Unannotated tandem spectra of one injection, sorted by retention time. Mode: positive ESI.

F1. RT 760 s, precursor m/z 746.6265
(184.0872,10000) | (605.5914,2639) | (606.5947,1814) | (603.5738,1265) | (308.3185,605) | (135.1278,580) | (351.2800,574) | (267.2856,568) | (265.2791,562) | (264.2911,507) | (607.6320,507) | (636.6641,464) | (185.0894,458) | (465.5582,458) | (95.0880,452) | (111.1228,446) | (604.5751,446) | (154.1476,440) | (409.8302,440) | (509.3203,428) | (248.1878,415) | (400.8337,403) | (113.0844,391) | (477.9927,391) | (125.0103,385) | (744.6264,385) | (138.0693,379) | (410.3092,379)

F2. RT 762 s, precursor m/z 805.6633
(805.6649,10000) | (184.0872,1755) | (625.5693,1113) | (117.0987,964) | (353.0472,939) | (752.5603,915) | (260.0258,853) | (303.0181,840) | (299.1790,828) | (502.5236,816) | (230.9956,791) | (267.1694,791) | (325.2853,791) | (686.0327,791) | (284.0178,779) | (242.9688,767) | (348.0341,767) | (401.1713,767) | (597.2093,767) | (750.5844,754) | (286.0140,742) | (338.2944,742) | (521.2366,742) | (635.1352,729) | (217.1020,717) | (146.9926,692) | (492.7547,692) | (691.4582,692)

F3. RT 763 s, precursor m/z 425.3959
(425.3946,10000) | (175.0060,3062) | (257.1131,2568) | (177.0235,2488) | (171.0086,2393) | (189.0189,2361) | (215.0569,2217) | (185.0285,2153) | (173.0290,2090) | (235.1210,2090) | (341.2205,1993) | (140.9969,1962) | (143.0092,1898) | (169.0370,1866) | (343.2162,1866) | (191.0243,1851) | (203.0356,1754) | (186.9967,1738) | (161.0110,1691) | (98.9870,1659) | (149.1438,1659) | (199.0392,1659) | (184.9967,1578) | (173.0078,1531) | (155.0442,1515) | (116.9810,1467) | (142.0090,1388) | (167.0554,1388)

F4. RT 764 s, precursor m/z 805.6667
(805.6750,10000) | (184.0858,5317) | (284.0241,3599) | (267.0158,2998) | (625.5563,2463) | (266.0076,1670) | (178.8172,1426) | (185.0900,1378) | (502.5599,1167) | (690.4380,1167) | (466.2682,1151) | (293.1701,1135) | (407.7378,1118) | (110.1041,1102) | (480.9809,1021) | (161.1503,1005) | (475.2045,989) | (749.5687,989) | (392.4188,972) | (317.0723,940) | (522.3066,940) | (471.6664,924) | (475.3015,924) | (109.1114,908) | (162.9241,908) | (262.9798,908) | (285.0251,908) | (333.0483,908)

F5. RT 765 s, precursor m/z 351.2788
(184.0883,10000) | (264.2934,7021) | (265.2899,2871) | (185.0918,1747) | (93.0795,1390) | (98.9931,1355) | (261.1501,1355) | (148.0983,1266) | (254.9934,1266) | (179.1616,1230) | (200.0382,1230) | (247.1851,1194) | (105.0787,1141) | (107.0934,1088) | (163.1615,1088) | (323.2266,1052) | (199.1676,1034) | (236.2606,1034) | (95.0809,998) | (165.1046,998) | (283.2401,998) | (288.2624,998) | (289.2567,980) | (127.0143,963) | (290.8344,963) | (172.1096,945) | (112.0580,927) | (123.0975,927)

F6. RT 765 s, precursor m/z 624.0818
(622.0781,10000) | (540.0486,1514) | (478.0276,672) | (394.0008,613) | (558.0606,518) | (476.0303,390) | (624.0829,378) | (456.0221,308) | (331.9788,239) | (541.0511,239) | (414.0071,228) | (416.0048,215) | (353.9879,198) | (333.9776,136) | (290.9473,126) | (352.9739,126) | (309.9746,121) | (289.9620,118) | (247.9539,117) | (126.0009,113) | (245.9542,101) | (351.9866,101)

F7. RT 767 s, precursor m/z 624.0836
(622.0765,10000) | (540.0478,1281) | (558.0575,536) | (478.0251,513) | (393.9996,450) | (476.0320,400) | (624.0759,339) | (456.0196,304) | (416.0023,259) | (331.9789,230) | (414.0070,184) | (351.9879,174) | (541.0482,145) | (392.0055,125) | (479.0249,121) | (559.0696,119) | (412.0107,114) | (395.9935,113)

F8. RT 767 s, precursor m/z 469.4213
(469.4224,10000) | (339.3171,2952) | (341.3268,1455) | (254.9357,1088) | (417.2456,1074) | (191.1174,1060) | (113.0119,1045) | (287.9594,1031) | (197.0631,1017) | (418.2735,961) | (199.0550,946) | (172.1231,932) | (111.1296,904) | (187.0488,904) | (205.0359,904) | (155.9155,847) | (189.1412,833) | (195.0341,833) | (166.9998,819) | (217.0719,805) | (407.4009,805) | (170.0371,791) | (365.2245,791) | (183.0562,777) | (236.9543,777) | (354.1973,777) | (467.4149,777) | (273.9596,763)

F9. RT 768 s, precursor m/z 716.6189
(264.2893,10000) | (518.5283,2627) | (252.2892,2487) | (184.0865,2329) | (536.5412,1991) | (282.3005,1334) | (265.2923,1299) | (272.2840,1117) | (506.5323,960) | (519.5381,880) | (339.3159,732) | (253.2961,662) | (698.6099,641) | (507.5235,566) | (266.2990,450) | (578.5641,440) | (537.5543,409) | (247.2606,384) | (330.1128,354) | (135.1285,349) | (139.1299,349) | (150.1465,349) | (392.0406,349) | (237.2489,344) | (283.3043,338) | (294.1889,338) | (109.1102,334) | (149.1447,323)

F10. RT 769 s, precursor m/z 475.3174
(251.0634,10000) | (363.1936,4438) | (307.1293,3782) | (341.3292,3501) | (473.2953,3389) | (134.9915,2771) | (252.0684,1666) | (210.0316,1573) | (282.8088,1536) | (392.7580,1498) | (169.0379,1367) | (250.0313,1349) | (308.1367,1273) | (309.0963,1180) | (135.0280,1161) | (339.3096,1161) | (140.0776,1143) | (323.1871,1143) | (385.1682,1143) | (108.0943,1124) | (105.0714,1105) | (343.3284,1105) | (176.9950,1086) | (209.9405,1086) | (253.1970,1086) | (195.1933,1030) | (233.2033,1030) | (245.9306,1030)

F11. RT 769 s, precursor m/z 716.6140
(264.2864,10000) | (265.2897,3613) | (518.5272,2659) | (252.2858,2576) | (282.2983,2527) | (536.5359,2365) | (184.0862,2010) | (506.5255,1509) | (519.5247,914) | (698.6033,885) | (339.3136,723) | (253.2858,659) | (507.5349,620) | (266.2964,600) | (537.5390,595) | (272.2740,565) | (520.5486,555) | (521.5397,482) | (500.5494,477) | (236.2457,457) | (699.6001,438) | (578.5623,408) | (522.5629,393) | (340.3157,364) | (271.1642,359) | (264.3273,344) | (456.4479,344) | (185.0880,339)

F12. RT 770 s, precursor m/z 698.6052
(184.0843,10000) | (264.2843,2588) | (498.3238,2000) | (311.2774,1674) | (169.0286,1587) | (655.0945,1587) | (185.0934,1543) | (394.1380,1522) | (295.2205,1500) | (331.2234,1456) | (117.0993,1414) | (341.3203,1414) | (191.1936,1392) | (326.9036,1392) | (241.2687,1348) | (509.1381,1348) | (191.0250,1305) | (257.2587,1305) | (127.0778,1283) | (262.2694,1283) | (178.1393,1261) | (315.3272,1261) | (182.0634,1239) | (237.1815,1239) | (421.1936,1239) | (474.8446,1239) | (427.1667,1218) | (521.5248,1218)

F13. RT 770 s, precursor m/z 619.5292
(540.0417,10000) | (478.0200,5542) | (558.0538,3364) | (393.9957,3237) | (619.5300,2078) | (415.9994,1987) | (456.0149,1818) | (351.9867,1515) | (339.2746,1473) | (331.9751,1390) | (414.0051,1324) | (541.0409,1295) | (353.9824,1039) | (290.9467,960) | (476.0237,844) | (309.9665,828) | (416.9915,811) | (289.9610,778) | (291.9574,778) | (269.9591,708) | (477.0197,699) | (392.0016,674) | (329.9834,662) | (373.9887,625) | (208.9785,617) | (616.5359,604) | (271.0074,600) | (125.9994,583)

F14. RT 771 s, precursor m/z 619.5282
(540.0400,10000) | (558.0567,4790) | (478.0193,4705) | (393.9963,3381) | (619.5291,3030) | (456.0204,2316) | (339.2743,2180) | (415.9996,2135) | (331.9773,2050) | (392.0045,1973) | (476.0230,1901) | (414.0009,1666) | (351.9870,1635) | (479.0146,1531) | (269.9525,1494) | (329.9785,1305) | (290.9440,1088) | (353.9807,1006) | (541.0434,953) | (458.0131,934) | (291.9587,912) | (309.9744,912) | (416.9877,908) | (289.9655,772) | (333.9707,718) | (602.0637,673) | (229.9315,663) | (412.0167,659)

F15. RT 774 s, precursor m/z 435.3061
(169.0338,10000) | (113.0054,5581) | (139.0197,1116) | (170.0337,1059) | (137.0074,1021) | (94.9938,847) | (106.0823,760) | (281.3108,674) | (201.0988,645) | (141.9632,635) | (276.0512,616) | (363.2637,597) | (203.1391,577) | (95.0905,568) | (287.2766,568) | (354.2279,568) | (121.1036,558) | (163.0370,558) | (109.9663,549) | (155.9555,539) | (192.0142,539) | (113.9753,529) | (306.1893,529) | (310.3249,529) | (111.1221,520) | (147.0817,510) | (153.0031,510) | (189.0126,510)

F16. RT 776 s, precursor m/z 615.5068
(615.5078,10000) | (557.1884,2325) | (301.2185,988) | (282.2754,973) | (468.6830,927) | (200.9890,912) | (570.5103,912) | (493.7232,897) | (613.4816,897) | (413.2558,881) | (116.0668,866) | (613.3130,851) | (295.0987,806) | (475.1906,806) | (178.0165,790) | (263.2610,790) | (321.2496,790) | (119.0540,775) | (196.0820,775) | (558.0540,775) | (149.1454,760) | (213.0719,760) | (245.2405,760) | (121.0709,745) | (167.1543,745) | (351.9870,745) | (147.1228,729) | (231.1120,729)

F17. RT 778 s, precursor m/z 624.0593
(622.0577,10000) | (540.0305,1372) | (478.0131,564) | (558.0414,528) | (393.9897,405) | (476.0150,369) | (415.9904,256) | (331.9708,246) | (456.0102,222) | (413.9944,206) | (541.0345,197) | (289.9563,181) | (624.0624,175) | (269.9491,174) | (479.0165,149) | (351.9776,139) | (353.9744,134) | (458.0030,132) | (274.9462,127) | (395.9852,119) | (245.9509,109) | (291.9541,100)

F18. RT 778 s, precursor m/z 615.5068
(615.5058,10000) | (339.2673,2261) | (263.2608,1917) | (171.0392,1769) | (282.2684,1720) | (427.4333,1696) | (476.1960,1597) | (301.1665,1499) | (335.2262,1499) | (410.9714,1475) | (205.2240,1450) | (557.1820,1450) | (197.1075,1425) | (105.0692,1376) | (165.0994,1376) | (260.1181,1376) | (310.8924,1376) | (250.1016,1351) | (287.2395,1351) | (369.1101,1351) | (572.3154,1327) | (175.1503,1302) | (294.9755,1278) | (497.3201,1278) | (504.7116,1278) | (141.1354,1254) | (171.0652,1254) | (320.9047,1254)

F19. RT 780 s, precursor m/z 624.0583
(622.0565,10000) | (540.0286,1707) | (478.0103,661) | (393.9875,498) | (558.0399,481) | (624.0593,341) | (476.0159,339) | (415.9922,325) | (541.0329,324) | (456.0101,306) | (413.9948,271) | (331.9699,243) | (351.9789,215) | (289.9578,186) | (329.9681,147) | (274.9440,120) | (247.9433,115) | (411.9951,109) | (287.9567,106) | (267.9552,104)

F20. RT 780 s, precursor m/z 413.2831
(413.2784,10000) | (301.1543,4941) | (189.0241,3687) | (171.0167,3667) | (302.1569,2432) | (411.4935,2255) | (210.0234,1569) | (144.0281,1392) | (189.0636,1392) | (337.1892,1353) | (395.3192,1353) | (114.0087,1255) | (133.9849,1235) | (167.0609,1216) | (187.0301,1196) | (186.0826,1177) | (183.1951,1157) | (311.2380,1157) | (116.0576,1137) | (205.0266,1137) | (231.1348,1137) | (325.0937,1137) | (169.0321,1098) | (396.3178,1098) | (319.0009,1078) | (231.0834,1059) | (313.1874,1059) | (339.2290,1059)

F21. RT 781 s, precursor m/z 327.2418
(327.2416,10000) | (228.9009,1907) | (243.8897,1481) | (256.2807,1364) | (95.0910,1115) | (217.8944,1071) | (97.0667,1056) | (271.1312,1041) | (226.0886,1027) | (238.9022,1012) | (192.8791,997) | (325.3410,997) | (287.2415,968) | (111.1278,953) | (267.2729,953) | (286.2351,953) | (146.1279,939) | (270.2809,923) | (113.1233,880) | (320.6610,880) | (247.2608,865) | (186.2290,850) | (230.8919,850) | (229.9004,821) | (215.9009,806) | (109.1003,792) | (192.1207,777) | (234.9126,762)

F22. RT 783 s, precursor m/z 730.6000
(184.0814,10000) | (339.3021,5156) | (337.2851,2339) | (340.3041,1986) | (278.2989,1692) | (264.2797,1493) | (367.3383,1257) | (392.3011,1152) | (589.5863,1081) | (294.3336,1069) | (728.3215,952) | (338.2914,823) | (285.8282,811) | (77.0430,776) | (338.1132,776) | (93.0780,764) | (257.2170,752) | (151.1554,740) | (162.9143,740) | (149.1417,705) | (155.0147,705) | (308.3121,705) | (104.1123,693) | (118.9969,693) | (273.2726,693) | (296.3171,693) | (393.3311,693) | (520.5404,693)

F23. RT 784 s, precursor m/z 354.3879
(354.3883,10000) | (184.0797,5376) | (284.3062,4856) | (125.0074,3340) | (230.1417,1821) | (264.2826,1608) | (285.3070,1304) | (187.1580,1268) | (140.9884,1161) | (166.1373,1143) | (250.9248,1143) | (101.0671,1125) | (317.3275,1107) | (172.1832,1089) | (189.1047,1089) | (222.0125,1089) | (203.1496,1071) | (326.8380,1053) | (190.0160,1036) | (145.0223,1000) | (167.1586,982) | (169.1899,982) | (185.0808,982) | (115.0426,964) | (201.2163,964) | (161.1433,928) | (265.2717,928) | (115.9656,911)

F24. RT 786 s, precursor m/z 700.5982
(184.0815,10000) | (264.2798,9160) | (682.5836,2231) | (520.5312,2095) | (265.2835,1876) | (282.2922,1876) | (683.5937,1278) | (503.5187,1222) | (502.5146,1116) | (521.5202,1060) | (490.5182,823) | (339.2975,698) | (522.5426,673) | (252.2815,611) | (340.3102,586) | (123.1195,573) | (239.2451,511) | (283.2984,499) | (253.1590,493) | (344.9076,443) | (235.2174,424) | (504.5377,424) | (155.0178,418) | (266.2947,418) | (293.3512,418) | (248.9512,411) | (442.1575,411) | (125.0116,405)

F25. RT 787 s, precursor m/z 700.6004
(264.2795,10000) | (184.0807,9082) | (265.2831,1730) | (282.2908,1589) | (520.5255,1144) | (502.5131,859) | (252.2878,833) | (185.0840,612) | (682.5947,580) | (504.5313,537) | (340.3026,505) | (264.1945,483) | (279.2777,478) | (313.2834,478) | (126.1687,467) | (339.3013,440) | (256.2779,419) | (491.5143,419) | (522.5428,403) | (169.2027,397) | (186.0934,387) | (107.0903,376) | (683.5881,376) | (123.1195,370) | (170.1141,370) | (236.2536,370) | (144.0758,360) | (286.9484,360)

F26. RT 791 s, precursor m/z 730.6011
(184.0815,10000) | (339.3055,4678) | (340.3105,1669) | (337.2863,1576) | (294.3241,1433) | (532.5376,1403) | (669.5206,1157) | (109.1014,1064) | (265.2717,962) | (307.3085,891) | (591.5839,850) | (465.2057,727) | (359.2386,717) | (520.6001,717) | (399.1919,696) | (402.0526,696) | (185.0777,665) | (321.3130,665) | (638.4321,665) | (274.1675,655) | (392.3165,655) | (557.2533,635) | (213.1695,624) | (238.2209,624) | (111.1237,614) | (123.1196,604) | (153.1427,604) | (182.0295,604)

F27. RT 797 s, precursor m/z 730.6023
(184.0821,10000) | (339.3031,7524) | (337.2939,4417) | (340.3068,3745) | (181.1640,2561) | (135.1240,2423) | (523.4878,1873) | (392.3115,1855) | (307.3148,1581) | (265.2793,1478) | (341.3015,1323) | (459.5287,1323) | (121.1051,1272) | (276.3271,1220) | (125.0036,1203) | (172.9073,1203) | (337.3608,1203) | (245.2451,1185) | (153.1720,1151) | (509.1877,1151) | (264.3065,1083) | (200.7877,1065) | (146.9821,1048) | (247.2133,1048) | (462.3209,1048) | (338.2775,1031) | (278.1409,1014) | (228.2576,997)

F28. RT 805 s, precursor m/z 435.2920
(169.0271,10000) | (113.0006,5732) | (170.0291,1139) | (228.9454,1007) | (108.0078,995) | (97.1050,875) | (224.0542,839) | (114.0054,815) | (130.0527,815) | (157.0244,815) | (389.3484,815) | (140.0794,803) | (173.0148,792) | (330.8149,792) | (257.1268,779) | (107.9665,767) | (209.0534,756) | (332.2953,743) | (174.9971,731) | (322.8052,731) | (134.0984,720) | (137.0959,720) | (209.0821,720) | (137.1331,707) | (188.0155,707) | (113.0292,695) | (213.0413,695) | (198.0312,684)

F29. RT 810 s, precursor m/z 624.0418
(622.0364,10000) | (540.0125,1458) | (477.9938,749) | (558.0252,489) | (393.9739,428) | (475.9977,411) | (455.9924,328) | (331.9572,318) | (351.9674,316) | (624.0432,314) | (415.9783,311) | (541.0154,310) | (413.9810,266) | (289.9492,152) | (395.9749,149) | (290.9378,132) | (354.9414,126) | (329.9581,123) | (290.0124,119) | (291.9408,118) | (352.9564,114) | (353.9609,110)

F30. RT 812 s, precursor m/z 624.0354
(622.0309,10000) | (540.0065,1521) | (477.9902,706) | (558.0168,585) | (455.9886,438) | (475.9925,427) | (393.9710,331) | (624.0359,321) | (541.0131,310) | (413.9779,258) | (415.9716,255) | (289.9431,211) | (331.9532,210) | (457.9787,169) | (269.9387,144) | (395.9701,144) | (287.9507,144) | (478.9868,138) | (290.9266,134) | (351.9582,128) | (329.9630,127) | (477.0010,123) | (292.9235,114) | (204.9768,109) | (353.9529,104)

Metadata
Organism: Homo sapiens
MS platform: maXis
Preparation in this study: 2013 protocol into aqueous and organic fractions; UPLC-QTOF MS on a maXis instrument.
Material: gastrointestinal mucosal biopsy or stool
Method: aqueous extract, maXis
Title: Human dataset
MassIVE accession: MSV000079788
